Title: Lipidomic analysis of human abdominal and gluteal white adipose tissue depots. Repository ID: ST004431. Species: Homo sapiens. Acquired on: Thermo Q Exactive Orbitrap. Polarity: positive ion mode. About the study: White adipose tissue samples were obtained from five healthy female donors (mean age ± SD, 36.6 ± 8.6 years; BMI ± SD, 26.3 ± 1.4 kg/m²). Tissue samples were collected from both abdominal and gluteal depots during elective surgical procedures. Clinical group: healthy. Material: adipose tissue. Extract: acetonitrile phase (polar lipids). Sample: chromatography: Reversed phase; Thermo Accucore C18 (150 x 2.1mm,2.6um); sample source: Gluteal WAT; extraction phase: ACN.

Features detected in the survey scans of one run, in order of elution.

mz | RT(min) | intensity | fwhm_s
839.5644 | 10.06 | 2.3e5 | 13
881.5019 | 10.06 | 1.7e5 | 11
645.4773 | 10.06 | 1.6e5 | 226
521.9918 | 10.06 | 1.1e5 | 22
384.7726 | 10.06 | 1.0e5 | 62
268.2121 | 10.06 | 9.8e4 | 70
690.5080 | 10.11 | 5.5e5 | 13
698.5118 | 10.11 | 3.9e5 | 13
784.4871 | 10.11 | 2.9e5 | 16
858.5220 | 10.11 | 1.7e5 | 11
1052.5007 | 10.11 | 1.7e5 | 16
922.4794 | 10.11 | 1.4e5 | 30
933.5173 | 10.11 | 1.3e5 | 14
267.1723 | 10.11 | 1.0e5 | 425
255.2324 | 10.11 | 1.0e5 | 374
864.7648 | 10.11 | 9.9e4 | 70
824.7690 | 10.11 | 6.8e4 | 16
776.5450 | 10.15 | 2.9e5 | 16
454.2927 | 10.15 | 1.2e5 | 35
270.2793 | 10.15 | 7.3e4 | 16
756.5900 | 10.20 | 1.5e5 | 22
505.3908 | 10.20 | 1.1e5 | 35
400.1818 | 10.20 | 7.6e4 | 30
519.4394 | 10.24 | 1.9e5 | 43
526.8650 | 10.24 | 9.2e4 | 252
251.0006 | 10.24 | 8.5e4 | 131
377.3271 | 10.24 | 8.0e4 | 225
730.5714 | 10.29 | 3.9e5 | 16
764.5207 | 10.29 | 2.6e5 | 14
736.5316 | 10.29 | 1.4e5 | 16
437.8757 | 10.29 | 1.2e5 | 27
629.5553 | 10.29 | 1.1e5 | 30
624.8488 | 10.29 | 8.8e4 | 24
422.3268 | 10.29 | 7.9e4 | 32
738.5059 | 10.33 | 5.8e5 | 11
792.4915 | 10.33 | 3.1e5 | 11
833.5871 | 10.33 | 2.2e5 | 19
760.4872 | 10.33 | 1.8e5 | 24
822.6014 | 10.33 | 1.7e5 | 16
308.2798 | 10.33 | 7.2e4 | 16
860.5705 | 10.38 | 5.1e5 | 11
778.0738 | 10.38 | 3.4e5 | 13
531.4872 | 10.38 | 3.4e5 | 13
882.5583 | 10.38 | 2.2e5 | 16
804.5902 | 10.38 | 1.4e5 | 11
252.1892 | 10.38 | 1.1e5 | 452
425.1351 | 10.38 | 1.0e5 | 43
257.0998 | 10.38 | 7.5e4 | 43
776.0986 | 10.42 | 4.6e5 | 11
911.5712 | 10.42 | 3.7e5 | 16
751.6025 | 10.42 | 2.6e5 | 14
895.1903 | 10.42 | 2.5e5 | 13
896.1862 | 10.42 | 2.4e5 | 11
894.1846 | 10.42 | 2.3e5 | 16
791.0795 | 10.42 | 2.2e5 | 11
873.5286 | 10.42 | 2.2e5 | 11
924.5288 | 10.42 | 2.0e5 | 14
834.5552 | 10.42 | 1.3e5 | 19
979.5594 | 10.42 | 1.2e5 | 14
483.3417 | 10.42 | 9.7e4 | 35
353.2690 | 10.42 | 9.7e4 | 174
300.2019 | 10.42 | 9.0e4 | 33
712.5263 | 10.47 | 5.2e5 | 16
766.4814 | 10.47 | 2.1e5 | 14
294.2408 | 10.47 | 1.1e5 | 92
846.5168 | 10.47 | 1.0e5 | 11
311.9293 | 10.47 | 8.7e4 | 46
520.5097 | 10.47 | 6.4e4 | 19
473.3997 | 10.51 | 4.3e5 | 16
515.8924 | 10.51 | 1.3e5 | 43
674.4120 | 10.51 | 1.1e5 | 182
531.4421 | 10.51 | 9.6e4 | 27
336.3110 | 10.51 | 9.0e4 | 13
414.1833 | 10.51 | 8.7e4 | 30
273.1851 | 10.51 | 8.4e4 | 43
866.7794 | 10.51 | 8.0e4 | 13
634.8774 | 10.56 | 1.4e5 | 46
556.8606 | 10.56 | 1.2e5 | 27
302.1447 | 10.56 | 9.6e4 | 32
838.5606 | 10.56 | 9.3e4 | 11
390.3219 | 10.56 | 8.9e4 | 46
739.5747 | 10.60 | 1.5e5 | 11
884.5742 | 10.60 | 1.5e5 | 11
352.2463 | 10.60 | 1.3e5 | 57
394.3017 | 10.60 | 1.1e5 | 24
336.1289 | 10.60 | 8.2e4 | 35
834.2202 | 10.65 | 4.4e5 | 24
638.6102 | 10.69 | 4.2e5 | 16
858.5608 | 10.69 | 3.2e5 | 13
561.4502 | 10.69 | 3.0e5 | 19
900.5318 | 10.69 | 1.4e5 | 19
528.4998 | 10.69 | 1.0e5 | 35
371.3273 | 10.69 | 8.9e4 | 43
263.2373 | 10.69 | 8.3e4 | 16
587.4660 | 10.74 | 3.3e5 | 24
862.4929 | 10.74 | 2.2e5 | 13
768.6468 | 10.74 | 1.9e5 | 16
511.4731 | 10.74 | 1.1e5 | 48
311.2579 | 10.74 | 9.6e4 | 29
474.3802 | 10.74 | 9.3e4 | 1343
